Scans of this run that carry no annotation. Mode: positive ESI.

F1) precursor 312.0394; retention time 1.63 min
  104.0259 / 112
  137.0228 / 73
  150.0563 / 67
  155.0340 / 58
  294.0291 / 156
  296.0280 / 55
  312.0396 / 1000

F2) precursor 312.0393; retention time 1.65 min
  104.0261 / 116
  137.0241 / 84
  140.0022 / 52
  150.0552 / 67
  155.0345 / 59
  294.0299 / 174
  296.0251 / 57
  310.2126 / 59
  312.0394 / 1000

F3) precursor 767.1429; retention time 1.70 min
  294.0282 / 47
  296.0273 / 48
  312.0401 / 566
  313.0443 / 72
  314.0375 / 342
  322.0254 / 67
  324.0218 / 59
  365.0661 / 93
  367.0634 / 64
  383.0767 / 1000
  384.0803 / 185
  385.0738 / 712
  386.0779 / 77
  387.0730 / 73

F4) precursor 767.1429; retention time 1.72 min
  294.0287 / 55
  312.0402 / 473
  313.0428 / 74
  314.0376 / 299
  322.0240 / 80
  324.0219 / 48
  365.0668 / 88
  367.0635 / 54
  383.0765 / 1000
  384.0796 / 181
  385.0748 / 671
  386.0764 / 83
  387.0721 / 73

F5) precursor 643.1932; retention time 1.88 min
  261.1231 / 264
  294.0294 / 87
  296.0272 / 42
  312.0396 / 490
  313.0421 / 60
  314.0367 / 229
  322.0243 / 79
  365.0668 / 65
  383.0765 / 1000
  384.0806 / 155
  385.0742 / 499

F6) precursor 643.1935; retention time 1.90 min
  261.1227 / 261
  294.0284 / 78
  312.0391 / 469
  313.0429 / 54
  314.0364 / 225
  322.0236 / 74
  365.0654 / 67
  367.0626 / 41
  383.0761 / 1000
  384.0797 / 159
  385.0735 / 460

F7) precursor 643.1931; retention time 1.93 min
  261.1227 / 253
  294.0287 / 73
  312.0392 / 492
  313.0421 / 62
  314.0366 / 230
  322.0231 / 86
  365.0661 / 58
  383.0759 / 1000
  384.0798 / 154
  385.0732 / 475

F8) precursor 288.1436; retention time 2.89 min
  81.0446 / 48
  110.0586 / 106
  123.0663 / 488
  201.1132 / 93
  202.1216 / 50
  229.1083 / 206
  230.1159 / 531
  233.1032 / 202
  245.1033 / 417
  247.1187 / 109
  257.1029 / 361
  258.1106 / 57
  261.0980 / 1000
  275.1136 / 643

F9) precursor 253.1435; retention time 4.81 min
  84.0809 / 1000
  85.0838 / 55
  130.0860 / 109
  246.0917 / 44

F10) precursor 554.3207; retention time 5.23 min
  70.0650 / 204
  86.0967 / 48
  126.0550 / 44
  200.1390 / 67
  201.1232 / 44
  229.1543 / 606
  230.1572 / 68
  326.2069 / 1000
  327.2097 / 183
  554.3208 / 86

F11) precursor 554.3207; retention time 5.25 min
  70.0653 / 205
  86.0965 / 46
  126.0546 / 43
  200.1394 / 86
  201.1233 / 47
  229.1546 / 688
  230.1582 / 85
  326.2072 / 1000
  327.2098 / 179
  554.3190 / 102

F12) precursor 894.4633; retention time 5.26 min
  326.2060 / 16
  466.2411 / 18
  872.4502 / 27
  872.9523 / 23
  873.4550 / 18
  894.4604 / 1000

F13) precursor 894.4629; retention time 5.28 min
  326.2086 / 10
  466.2419 / 12
  579.3253 / 9
  872.4539 / 29
  872.9524 / 32
  873.4548 / 13
  894.4613 / 1000

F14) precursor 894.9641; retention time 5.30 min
  326.2083 / 15
  466.2412 / 13
  872.4518 / 22
  872.9520 / 30
  873.4538 / 13
  873.9540 / 9
  885.9531 / 10
  894.9647 / 1000

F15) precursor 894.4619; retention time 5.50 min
  466.2407 / 25
  467.2424 / 8
  579.3254 / 13
  872.4490 / 33
  872.9490 / 28
  873.4512 / 16
  873.9523 / 5
  885.4573 / 10
  885.9556 / 10
  886.4545 / 8
  894.4608 / 1000

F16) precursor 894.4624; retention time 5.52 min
  466.2412 / 26
  467.2453 / 5
  579.3268 / 10
  678.3961 / 6
  872.4493 / 31
  872.9506 / 31
  873.4501 / 18
  873.9587 / 5
  885.4547 / 8
  885.9573 / 11
  886.4578 / 9
  894.4620 / 1000

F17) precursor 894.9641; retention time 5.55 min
  466.2418 / 23
  467.2422 / 7
  579.3265 / 14
  678.3937 / 6
  872.4481 / 31
  872.9489 / 31
  873.4532 / 20
  873.9541 / 8
  885.4560 / 6
  885.9553 / 11
  886.4587 / 7
  894.9633 / 1000

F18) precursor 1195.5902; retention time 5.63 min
  894.4611 / 1000
  894.9630 / 983
  895.4637 / 527
  895.9656 / 199
  896.4637 / 57
  1195.5902 / 883

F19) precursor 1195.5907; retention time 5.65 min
  894.4625 / 1000
  894.9637 / 953
  895.4655 / 567
  895.9656 / 208
  896.4685 / 67
  1195.5922 / 854

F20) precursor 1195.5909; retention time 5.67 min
  894.4602 / 1000
  894.9619 / 976
  895.4631 / 539
  895.9645 / 190
  896.4655 / 58
  1195.5908 / 890

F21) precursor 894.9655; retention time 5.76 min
  466.2395 / 19
  579.3245 / 12
  678.3933 / 6
  872.4491 / 38
  872.9495 / 35
  873.4510 / 20
  873.9537 / 8
  885.4582 / 8
  885.9535 / 12
  886.4543 / 9
  894.9629 / 1000

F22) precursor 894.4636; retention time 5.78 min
  466.2404 / 21
  579.3251 / 12
  678.3928 / 6
  872.4489 / 34
  872.9504 / 33
  873.4539 / 19
  873.9532 / 7
  885.4550 / 8
  885.9547 / 12
  886.4568 / 9
  894.4621 / 1000

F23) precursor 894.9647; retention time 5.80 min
  466.2412 / 21
  579.3260 / 15
  678.3944 / 7
  872.4527 / 36
  872.9518 / 36
  873.4525 / 19
  873.9564 / 8
  885.4593 / 8
  885.9579 / 12
  886.4583 / 8
  894.9655 / 1000

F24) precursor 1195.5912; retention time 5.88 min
  894.4641 / 1000
  894.9645 / 990
  895.4660 / 521
  895.9683 / 181
  896.4692 / 49
  1195.5934 / 798

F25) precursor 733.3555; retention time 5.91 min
  70.0655 / 81
  116.0713 / 60
  166.0859 / 96
  181.0971 / 81
  209.0935 / 83
  217.1337 / 92
  245.1285 / 50
  263.1403 / 91
  314.1862 / 115
  342.1819 / 1000
  343.1853 / 221
  374.2658 / 51
  392.1819 / 50
  733.3553 / 479

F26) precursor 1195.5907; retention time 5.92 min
  894.4631 / 1000
  894.9647 / 939
  895.4664 / 526
  895.9668 / 206
  896.4701 / 57
  1195.5934 / 818

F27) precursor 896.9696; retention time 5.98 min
  872.9524 / 44
  894.4646 / 829
  894.9671 / 1000
  895.4668 / 598

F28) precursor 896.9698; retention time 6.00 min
  872.9516 / 44
  894.4639 / 839
  894.9665 / 1000
  895.4658 / 601

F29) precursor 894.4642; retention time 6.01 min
  466.2404 / 14
  579.3231 / 10
  678.3929 / 6
  872.4506 / 53
  872.9523 / 48
  873.4536 / 27
  873.9551 / 10
  885.4580 / 11
  885.9557 / 16
  886.4561 / 11
  886.9564 / 5
  894.4641 / 1000

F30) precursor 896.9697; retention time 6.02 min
  872.9507 / 45
  894.4633 / 826
  894.9656 / 1000
  895.4651 / 598

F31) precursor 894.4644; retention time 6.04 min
  466.2409 / 14
  579.3251 / 9
  678.3929 / 6
  872.4510 / 52
  872.9523 / 47
  873.4539 / 28
  873.9548 / 11
  885.4574 / 11
  885.9567 / 16
  886.4568 / 11
  886.9576 / 5
  894.4651 / 1000

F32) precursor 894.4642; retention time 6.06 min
  466.2408 / 15
  579.3253 / 10
  678.3935 / 6
  872.4512 / 53
  872.9532 / 47
  873.4542 / 28
  873.9561 / 10
  885.4576 / 11
  885.9559 / 15
  886.4571 / 11
  886.9570 / 5
  894.4656 / 1000

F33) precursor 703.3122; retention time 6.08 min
  70.0652 / 294
  217.1190 / 1000
  218.1235 / 120
  245.1280 / 41
  461.2389 / 110
  487.2008 / 40
  685.3034 / 45
  703.3118 / 185

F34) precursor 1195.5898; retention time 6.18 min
  894.4630 / 1000
  894.9647 / 978
  895.4661 / 506
  895.9672 / 193
  896.4697 / 64
  1195.5917 / 797

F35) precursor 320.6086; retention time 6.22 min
  70.0659 / 1000
  84.0798 / 348
  116.0698 / 501
  154.0164 / 601
  178.0594 / 558
  273.1346 / 563

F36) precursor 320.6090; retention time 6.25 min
  70.0651 / 1000
  84.0444 / 320
  160.0514 / 438
  172.0282 / 439
  273.1347 / 569
  274.0991 / 365

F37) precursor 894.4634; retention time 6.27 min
  217.1336 / 8
  340.1324 / 12
  360.1913 / 18
  459.2077 / 8
  466.2411 / 16
  487.2032 / 8
  602.2634 / 24
  624.2458 / 10
  872.4507 / 30
  872.9511 / 28
  873.4528 / 14
  873.9548 / 8
  885.9544 / 8
  894.4620 / 1000

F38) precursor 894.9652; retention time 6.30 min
  217.1334 / 10
  245.1274 / 8
  340.1320 / 12
  360.1923 / 19
  466.2410 / 20
  602.2637 / 31
  603.2668 / 6
  624.2455 / 12
  872.4487 / 25
  872.9477 / 28
  873.4470 / 12
  886.4468 / 11
  894.9616 / 1000

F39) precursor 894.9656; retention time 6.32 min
  217.1321 / 8
  245.1277 / 6
  326.2056 / 9
  360.1924 / 12
  466.2427 / 13
  602.2631 / 23
  624.2457 / 12
  872.4484 / 24
  872.9512 / 26
  873.4514 / 17
  885.9566 / 11
  894.9641 / 1000

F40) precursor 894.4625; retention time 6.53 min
  326.2100 / 17
  360.1931 / 15
  872.4493 / 27
  872.9494 / 19
  873.4554 / 20
  885.9536 / 14
  894.4620 / 1000

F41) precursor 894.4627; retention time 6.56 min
  326.2067 / 26
  360.1935 / 13
  872.4479 / 30
  872.9510 / 27
  873.4447 / 12
  894.4611 / 1000

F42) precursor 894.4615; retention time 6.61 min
  326.2093 / 18
  360.1914 / 21
  872.4451 / 33
  872.9518 / 28
  873.4520 / 17
  894.4617 / 1000

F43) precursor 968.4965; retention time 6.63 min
  945.9816 / 15
  946.4857 / 20
  946.9824 / 12
  958.9889 / 6
  959.4903 / 6
  968.4991 / 1000

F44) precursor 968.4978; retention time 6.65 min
  613.3081 / 6
  945.9790 / 18
  946.4823 / 20
  946.9821 / 13
  947.4869 / 8
  958.9928 / 9
  959.4880 / 7
  968.4978 / 1000

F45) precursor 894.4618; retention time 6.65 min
  326.2102 / 22
  360.1925 / 21
  872.4489 / 37
  872.9517 / 24
  894.4617 / 1000

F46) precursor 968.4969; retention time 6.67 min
  945.9819 / 21
  946.4799 / 16
  946.9842 / 7
  947.4884 / 5
  959.4850 / 7
  959.9900 / 5
  968.4960 / 1000

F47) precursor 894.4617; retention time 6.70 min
  326.2066 / 30
  341.1827 / 22
  360.1921 / 23
  872.4541 / 31
  894.4621 / 1000

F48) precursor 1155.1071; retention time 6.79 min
  967.9951 / 909
  968.4966 / 1000
  968.9980 / 583
  969.5002 / 241
  970.0017 / 69

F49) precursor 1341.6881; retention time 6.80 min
  967.9957 / 892
  968.4964 / 1000
  968.9980 / 602
  969.4982 / 265
  970.0021 / 65
  1154.6033 / 101
  1155.1113 / 101
  1155.6097 / 81
  1341.6764 / 591

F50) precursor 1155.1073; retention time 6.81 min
  967.9943 / 883
  968.4961 / 1000
  968.9982 / 569
  969.4983 / 248
  970.0019 / 83

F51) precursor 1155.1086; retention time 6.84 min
  967.9960 / 901
  968.4974 / 1000
  968.9983 / 587
  969.5016 / 199
  970.0044 / 73

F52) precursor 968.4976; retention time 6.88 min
  374.2274 / 8
  945.9778 / 13
  946.4817 / 19
  946.9845 / 11
  968.4965 / 1000

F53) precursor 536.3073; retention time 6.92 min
  70.0653 / 42
  116.0701 / 61
  120.0818 / 64
  134.0609 / 74
  148.0765 / 172
  218.1902 / 1000
  219.1938 / 131
  260.2014 / 127
  277.1149 / 261
  413.2251 / 43
  518.2977 / 50
  536.3093 / 822

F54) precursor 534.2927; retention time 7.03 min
  70.0644 / 64
  84.0809 / 47
  207.0517 / 118
  216.1748 / 87
  219.0512 / 94
  234.1844 / 45
  235.1193 / 99
  290.1363 / 44
  292.1192 / 48
  341.1101 / 103
  353.1092 / 163
  354.1142 / 41
  400.2362 / 92
  534.2914 / 1000

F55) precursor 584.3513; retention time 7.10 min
  268.1517 / 113
  339.1891 / 1000
  340.1926 / 154

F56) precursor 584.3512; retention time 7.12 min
  268.1519 / 111
  339.1890 / 1000
  340.1921 / 165

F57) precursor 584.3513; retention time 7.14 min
  268.1515 / 123
  339.1885 / 1000
  340.1915 / 160

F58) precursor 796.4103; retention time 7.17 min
  251.1367 / 101
  420.1524 / 64
  438.1637 / 102
  533.2378 / 157
  534.2394 / 50
  551.2467 / 1000
  552.2499 / 284
  553.2542 / 50

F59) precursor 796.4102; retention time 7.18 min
  251.1367 / 101
  420.1531 / 56
  438.1632 / 90
  533.2362 / 152
  534.2393 / 42
  551.2473 / 1000
  552.2503 / 315
  553.2534 / 57

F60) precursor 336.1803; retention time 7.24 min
  90.0556 / 255
  124.0070 / 140
  147.0768 / 206
  153.1284 / 178
  154.0178 / 188
  155.0140 / 222
  182.1531 / 213
  183.0437 / 232
  209.0229 / 245
  227.0340 / 1000
  228.1594 / 300
  245.0445 / 580
  268.1523 / 570
  336.1808 / 912

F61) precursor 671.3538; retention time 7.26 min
  209.0236 / 44
  227.0335 / 1000
  228.0357 / 92
  228.1600 / 48
  245.0447 / 623
  246.0484 / 50
  263.0538 / 87
  317.2082 / 58
  339.1899 / 89
  355.1548 / 165
  373.1634 / 81
  671.3525 / 523

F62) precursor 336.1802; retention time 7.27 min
  90.0550 / 231
  124.0078 / 172
  128.0026 / 125
  147.0754 / 182
  153.1288 / 137
  154.0173 / 199
  155.0122 / 203
  183.0446 / 249
  209.0223 / 273
  227.0345 / 966
  228.1604 / 353
  245.0446 / 587
  268.1519 / 650
  336.1804 / 1000

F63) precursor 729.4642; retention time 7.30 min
  84.0816 / 72
  129.1025 / 98
  130.0867 / 150
  147.1133 / 338
  221.1548 / 43
  377.2433 / 58
  395.2545 / 52
  413.2655 / 1000
  414.2695 / 227

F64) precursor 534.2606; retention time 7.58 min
  70.0649 / 41
  84.0809 / 150
  116.0700 / 43
  128.0702 / 45
  292.1203 / 1000
  293.1238 / 136
  303.1126 / 153
  358.1702 / 57
  359.1743 / 138
  360.1801 / 75
  361.1848 / 41
  407.1957 / 214
  408.1993 / 43

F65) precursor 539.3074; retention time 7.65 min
  70.0653 / 108
  84.0806 / 84
  116.0705 / 141
  129.1012 / 81
  134.0811 / 92
  152.0919 / 43
  277.1132 / 109
  292.2260 / 45
  346.2029 / 75
  539.3068 / 1000

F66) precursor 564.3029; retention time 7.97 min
  70.0653 / 35
  116.0710 / 31
  175.0855 / 30
  212.1285 / 31
  262.1032 / 48
  290.2139 / 43
  303.2073 / 180
  304.2109 / 44
  345.2181 / 56
  370.2115 / 30
  371.1964 / 142
  389.2084 / 33
  562.2554 / 40
  564.3024 / 1000

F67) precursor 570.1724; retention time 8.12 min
  116.0710 / 52
  570.1743 / 1000

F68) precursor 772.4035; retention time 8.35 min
  122.0579 / 40
  123.0655 / 84
  176.1033 / 48
  206.1146 / 95
  254.1279 / 54
  286.1416 / 381
  287.1444 / 67
  313.1649 / 107
  382.1987 / 445
  383.2053 / 102
  384.2133 / 46
  696.3886 / 156
  697.3898 / 70
  772.4021 / 1000

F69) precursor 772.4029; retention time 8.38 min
  123.0655 / 75
  176.1043 / 69
  206.1156 / 80
  246.1483 / 44
  254.1274 / 61
  286.1417 / 395
  287.1454 / 78
  313.1649 / 91
  382.1990 / 422
  383.2012 / 122
  384.2078 / 43
  696.3864 / 159
  697.3897 / 79
  772.4020 / 1000

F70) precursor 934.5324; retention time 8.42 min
  235.1191 / 175
  501.2842 / 22
  569.3472 / 49
  595.3644 / 455
  596.3671 / 155
  597.3665 / 34
  639.3533 / 36
  671.3800 / 133
  672.3828 / 47
  858.5131 / 166
  859.5161 / 81
  902.5046 / 42
  903.5069 / 27
  934.5283 / 1000

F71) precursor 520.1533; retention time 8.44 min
  70.0656 / 49
  116.0711 / 64
  281.0829 / 333
  282.0857 / 78
  306.0706 / 60
  314.0634 / 661
  315.0685 / 181
  330.0554 / 90
  331.0670 / 496
  332.0697 / 133
  346.0895 / 956
  347.0916 / 164
  503.1256 / 146
  520.1528 / 1000

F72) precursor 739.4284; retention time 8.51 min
  448.2470 / 259
  449.2519 / 68
  663.4133 / 357
  664.4185 / 169
  665.4199 / 35
  739.4290 / 1000

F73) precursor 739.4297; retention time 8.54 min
  70.0641 / 38
  116.0711 / 41
  223.1692 / 68
  369.2734 / 149
  448.2479 / 263
  663.4126 / 388
  664.4154 / 172
  739.4300 / 1000

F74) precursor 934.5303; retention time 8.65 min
  95.0851 / 21
  235.1183 / 170
  501.2857 / 35
  569.3484 / 61
  570.3506 / 27
  595.3634 / 324
  596.3674 / 118
  597.3689 / 21
  671.3801 / 27
  858.5131 / 340
  859.5164 / 176
  860.5186 / 52
  902.5074 / 36
  934.5295 / 1000

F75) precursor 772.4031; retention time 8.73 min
  286.1413 / 123
  346.0887 / 52
  382.1981 / 185
  383.2057 / 57
  696.3865 / 153
  728.4124 / 89
  729.4153 / 55
  772.4028 / 1000

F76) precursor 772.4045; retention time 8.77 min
  70.0650 / 40
  123.0638 / 52
  286.1413 / 173
  382.2000 / 244
  383.2036 / 56
  696.3884 / 143
  728.4106 / 115
  772.4017 / 1000

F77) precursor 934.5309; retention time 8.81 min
  235.1184 / 197
  236.1219 / 30
  501.2876 / 34
  569.3484 / 64
  595.3637 / 387
  596.3666 / 152
  597.3704 / 31
  639.3529 / 26
  671.3799 / 38
  858.5143 / 327
  859.5180 / 195
  860.5211 / 52
  902.5033 / 40
  934.5306 / 1000

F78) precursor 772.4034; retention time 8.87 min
  206.1147 / 68
  286.1414 / 252
  313.1653 / 54
  382.1986 / 312
  383.2040 / 102
  696.3853 / 187
  697.3874 / 89
  728.4128 / 78
  770.3856 / 86
  772.4009 / 1000

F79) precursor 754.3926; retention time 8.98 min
  147.0791 / 43
  448.2486 / 82
  476.2404 / 55
  678.3763 / 144
  679.3759 / 64
  680.3875 / 118
  754.3902 / 1000

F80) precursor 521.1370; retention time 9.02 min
  256.0764 / 49
  281.0832 / 387
  282.0869 / 61
  314.0636 / 431
  315.0679 / 136
  318.0938 / 51
  330.0569 / 94
  331.0666 / 405
  332.0697 / 94
  333.0825 / 58
  346.0892 / 724
  347.0942 / 214
  348.0938 / 46
  521.1370 / 1000

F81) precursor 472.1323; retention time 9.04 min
  362.0596 / 109
  364.1082 / 102
  410.0973 / 140
  411.1049 / 180
  412.1092 / 83
  422.0976 / 64
  423.0938 / 50
  438.0908 / 206
  439.0976 / 261
  440.1040 / 103
  454.1215 / 222
  455.1274 / 62
  472.1324 / 1000

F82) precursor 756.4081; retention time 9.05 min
  123.0659 / 55
  176.1039 / 41
  313.1628 / 49
  448.2465 / 130
  449.2516 / 52
  476.2405 / 78
  678.3760 / 166
  679.3812 / 106
  680.3908 / 672
  681.3938 / 329
  682.4022 / 100
  754.3908 / 762
  756.4056 / 1000

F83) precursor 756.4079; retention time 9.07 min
  123.0645 / 59
  176.1038 / 63
  206.1148 / 70
  314.1714 / 58
  448.2462 / 105
  476.2387 / 55
  678.3772 / 183
  679.3816 / 96
  680.3915 / 864
  681.3947 / 357
  682.3978 / 68
  754.3918 / 792
  756.4054 / 1000

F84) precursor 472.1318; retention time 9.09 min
  107.0494 / 79
  246.1476 / 68
  362.0608 / 118
  364.1070 / 110
  410.0953 / 122
  411.1027 / 172
  412.1082 / 82
  422.0977 / 93
  438.0919 / 159
  439.0989 / 232
  440.1028 / 94
  454.1237 / 193
  455.1243 / 56
  472.1315 / 1000

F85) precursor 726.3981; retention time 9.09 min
  244.1668 / 41
  317.1282 / 363
  318.1318 / 79
  345.1246 / 63
  434.2312 / 117
  514.3290 / 45
  650.3804 / 701
  651.3834 / 293
  652.3925 / 48
  726.3969 / 1000

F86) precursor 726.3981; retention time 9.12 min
  317.1283 / 291
  318.1320 / 57
  345.1216 / 54
  434.2306 / 80
  448.2442 / 45
  650.3798 / 645
  651.3831 / 260
  652.3832 / 44
  726.3952 / 1000

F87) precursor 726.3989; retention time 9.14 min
  317.1273 / 392
  318.1336 / 69
  345.1254 / 67
  409.1627 / 49
  434.2305 / 80
  448.2427 / 46
  650.3792 / 583
  651.3837 / 246
  652.3861 / 59
  726.3939 / 1000

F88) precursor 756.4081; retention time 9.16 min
  176.1039 / 41
  206.1139 / 45
  448.2453 / 77
  476.2419 / 48
  678.3772 / 76
  679.3749 / 62
  680.3928 / 1000
  681.3957 / 498
  682.3990 / 113
  754.3898 / 615
  756.4062 / 870

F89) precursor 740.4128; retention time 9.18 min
  448.2459 / 142
  528.3445 / 42
  664.3968 / 856
  665.4003 / 385
  666.4034 / 86
  740.4115 / 1000

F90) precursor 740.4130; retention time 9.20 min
  448.2454 / 157
  449.2497 / 43
  528.3448 / 51
  664.3969 / 888
  665.4000 / 394
  666.4031 / 93
  740.4118 / 1000

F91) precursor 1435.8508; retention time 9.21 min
  246.1484 / 87
  283.1689 / 94
  379.2627 / 153
  387.2311 / 130
  405.2419 / 281
  423.2525 / 592
  424.2560 / 153
  642.4152 / 213
  686.4042 / 294
  687.4077 / 127
  718.4302 / 1000
  719.4330 / 450
  720.4371 / 104
  1435.8517 / 267

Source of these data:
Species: Burkholderia
Acquired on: impact
Extract: solid-phase extraction
Medium: LB
Time: 48 h
Strain: Burkholderia multivorans CF-1
Title: Burkholderia trimethoprim LB
Repository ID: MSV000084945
